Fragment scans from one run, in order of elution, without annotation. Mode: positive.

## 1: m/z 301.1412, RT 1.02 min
214.917=100
218.911=90
84.960=56
198.890=34
190.915=32
186.922=24
232.927=20
219.897=19
301.140=19
218.939=16
236.922=15
242.880=12
190.945=12
216.900=11
158.928=10
215.096=6
162.920=6
196.891=4
241.883=4
216.950=3
197.893=3
208.955=3

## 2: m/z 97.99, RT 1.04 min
82.029=100
56.965=91
72.937=6
71.060=5
55.018=4
70.013=4
61.007=3
70.980=3
79.018=2
71.940=2
77.998=2

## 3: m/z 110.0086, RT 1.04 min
70.013=100
61.007=81
56.965=79
79.018=36
77.020=4
70.981=3
72.937=3
88.023=2
77.999=2
87.004=2
86.026=2

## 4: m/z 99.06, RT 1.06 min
56.965=100
82.029=88
70.013=42
61.007=37
79.018=14
71.060=4
70.980=4
83.032=3

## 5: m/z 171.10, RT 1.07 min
84.960=100
88.952=41
171.099=22
112.006=15
130.008=7
71.952=6
111.009=5
109.959=5
125.986=5
130.966=5
130.017=3
129.979=3
84.011=2
89.940=2

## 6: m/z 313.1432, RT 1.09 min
230.890=100
202.895=81
91.054=78
174.900=67
149.023=34
248.900=29
84.960=26
220.905=14
192.911=9
229.893=7
214.917=6
201.898=6
156.889=5
231.891=4

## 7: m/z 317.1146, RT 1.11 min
214.917=100
230.889=70
186.922=30
248.900=23
202.895=14
84.960=14
234.884=12
270.025=11
232.928=11
185.892=8
178.895=7
206.888=6
186.074=6
279.986=6
199.015=6
70.003=5
94.879=5
60.013=4

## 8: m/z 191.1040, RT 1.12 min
84.960=100
110.009=53
105.963=38
149.952=17
128.019=17
125.986=15
59.049=15
82.014=6
145.017=4
191.105=4
102.013=4
85.963=4
113.940=2
132.902=2

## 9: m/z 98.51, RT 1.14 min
82.029=100
56.965=17
70.013=6
61.007=5
71.060=5
79.018=2

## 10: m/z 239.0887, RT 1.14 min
239.088=100
105.033=29
163.075=26
84.960=17
90.976=13
198.941=4
216.950=3
232.871=3
59.049=3
85.970=2

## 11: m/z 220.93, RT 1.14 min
90.977=100
130.008=77
203.059=14
84.960=13
78.997=9
121.977=4
161.012=4
162.949=4
150.981=4
175.064=3
202.015=3
139.988=2
131.012=2
57.070=2
162.112=2

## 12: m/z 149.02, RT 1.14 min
84.960=100
149.023=66
132.003=33
130.008=20
73.065=19
88.952=17
130.966=14
78.997=13
104.009=13
130.086=11
122.019=10
96.033=9
121.028=9
112.076=8
89.940=7
59.049=7
113.964=7
71.952=6
102.013=6
112.006=6
87.028=5
132.102=5

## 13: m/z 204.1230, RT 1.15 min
85.028=100
204.123=51
145.930=37
163.940=25
149.023=21
96.961=13
60.081=13
128.951=11
145.017=11
84.960=11
145.049=9
105.935=8
73.945=7
135.945=7
55.934=6
100.076=5
90.976=4
117.935=3
98.975=3
144.102=3
114.972=3
100.991=2

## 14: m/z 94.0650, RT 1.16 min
94.065=100
82.014=71
71.029=66
62.024=61
53.019=13
78.037=12
56.965=9
83.014=8
84.011=8
72.028=8
69.032=7
58.998=7
63.023=6
67.022=4
67.054=3
54.018=1

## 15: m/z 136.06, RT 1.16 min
136.062=100
73.065=22
72.937=18
56.942=15
74.953=14
90.948=12
118.943=9
100.932=5
89.060=4
99.935=3
75.026=3
55.934=2
74.068=2
119.035=2
118.032=2
117.946=1
81.070=1
90.063=1
95.049=1
93.070=1
88.968=1
132.959=1

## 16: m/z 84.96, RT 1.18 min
56.965=100
84.959=69
71.073=4

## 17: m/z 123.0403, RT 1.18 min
70.013=100
61.007=85
56.965=43
79.018=35
77.020=6
86.993=5
82.014=5
86.026=4
68.982=4
70.981=3
88.023=2
95.049=2

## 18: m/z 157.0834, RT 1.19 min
157.083=100
78.997=30
106.992=20
98.071=17
111.968=10
95.973=8
56.965=7
60.986=3
115.964=3
110.071=3
113.963=2
140.082=2
84.959=2
62.903=2
98.975=1
53.939=1

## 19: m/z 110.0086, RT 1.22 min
70.013=100
56.965=87
61.007=78
79.018=42
72.937=28
87.004=20
77.999=18
88.004=16
78.999=10
77.020=7
90.948=6
68.993=4
86.026=4
70.980=4
69.070=4
67.054=4
83.060=4
82.996=4
88.023=3

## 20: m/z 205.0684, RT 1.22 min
205.068=100
85.028=76
145.930=32
163.940=31
149.023=28
128.951=15
96.961=14
60.081=10
105.935=8
135.945=8
73.945=7
55.935=7
188.091=7
141.958=7
113.964=7
145.049=7
86.031=5
117.935=5
114.971=4
101.940=3
72.081=3
101.964=3

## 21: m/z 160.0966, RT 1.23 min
160.097=100
113.964=62
114.091=38
97.969=18
72.937=9
141.958=8
56.942=5
96.081=5
127.979=3
142.086=3
100.076=2
118.032=2
115.095=2
114.966=2
133.065=2
75.026=1

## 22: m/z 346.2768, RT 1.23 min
75.026=100
286.219=56
304.229=26
117.073=17
93.037=11
184.072=9
287.223=7
242.230=6
166.061=4
305.233=3
230.211=2

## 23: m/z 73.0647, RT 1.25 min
73.065=100
56.050=42
55.054=23
68.927=9
59.082=9
54.286=9
64.116=9
52.871=9
65.615=8
52.839=8

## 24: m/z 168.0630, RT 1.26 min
84.959=100
168.063=28
110.008=15
107.085=13
105.963=12
132.044=12
150.055=12
126.972=5
122.071=5
93.070=4
133.101=4
85.945=4
123.117=4
125.986=4
108.961=4
81.045=4
85.963=3
109.101=3
151.112=3
81.070=3
149.953=3
128.019=3

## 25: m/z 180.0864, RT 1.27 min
111.968=100
85.028=62
69.034=51
180.089=47
139.963=36
113.964=34
127.039=32
95.973=24
105.033=23
56.965=22
98.975=19
99.044=18
145.007=15
155.974=13
119.085=12
81.033=8
84.960=8
73.028=7
99.969=7
70.942=6
123.044=6
161.096=6

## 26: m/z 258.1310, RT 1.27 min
171.062=100
140.068=52
155.068=30
258.131=24
160.097=19
99.055=8
76.039=5
112.050=3
82.029=3
191.023=3
147.031=3
69.033=3
141.072=3
234.939=2

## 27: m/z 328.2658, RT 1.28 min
98.984=100
75.026=59
268.023=30
191.023=29
232.002=28
184.063=26
130.049=25
148.061=21
237.028=18
237.005=17
183.982=17
84.044=16
206.994=15
192.047=9
169.965=8
145.966=8
115.955=7
208.995=6
199.976=6
117.073=6
207.998=6
255.015=6

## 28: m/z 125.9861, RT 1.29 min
84.960=100
81.070=42
69.033=39
82.029=26
81.033=21
89.940=19
90.015=17
109.028=16
79.054=16
97.028=14
109.101=14
108.044=14
99.055=12
81.009=12
85.945=12
109.064=12
56.965=7
98.975=7
78.997=7
75.009=6
84.937=6
74.001=6

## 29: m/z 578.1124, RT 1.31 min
296.018=100
277.001=14
297.023=12
289.158=9
85.028=8
252.189=8
285.858=7
203.896=7
198.970=7
188.066=6
124.156=6
52.925=5

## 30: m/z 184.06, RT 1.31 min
184.063=100
104.107=73
69.033=27
83.049=7
85.028=4
111.044=4
113.963=4
147.065=4
105.110=3
99.044=3
70.037=3
86.096=3
84.959=3
99.969=2
129.055=2
97.968=2
87.044=2
61.029=2
141.958=2
71.049=1

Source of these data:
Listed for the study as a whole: Bacteria, Fungi
Acquired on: Q Exactive Plus
Material: surface swab extract (ethanol) of wetted wood coupon
Extract: ethanol swab extract
Method: reverse phase LC-MS/MS, Q Exactive Plus
Dataset: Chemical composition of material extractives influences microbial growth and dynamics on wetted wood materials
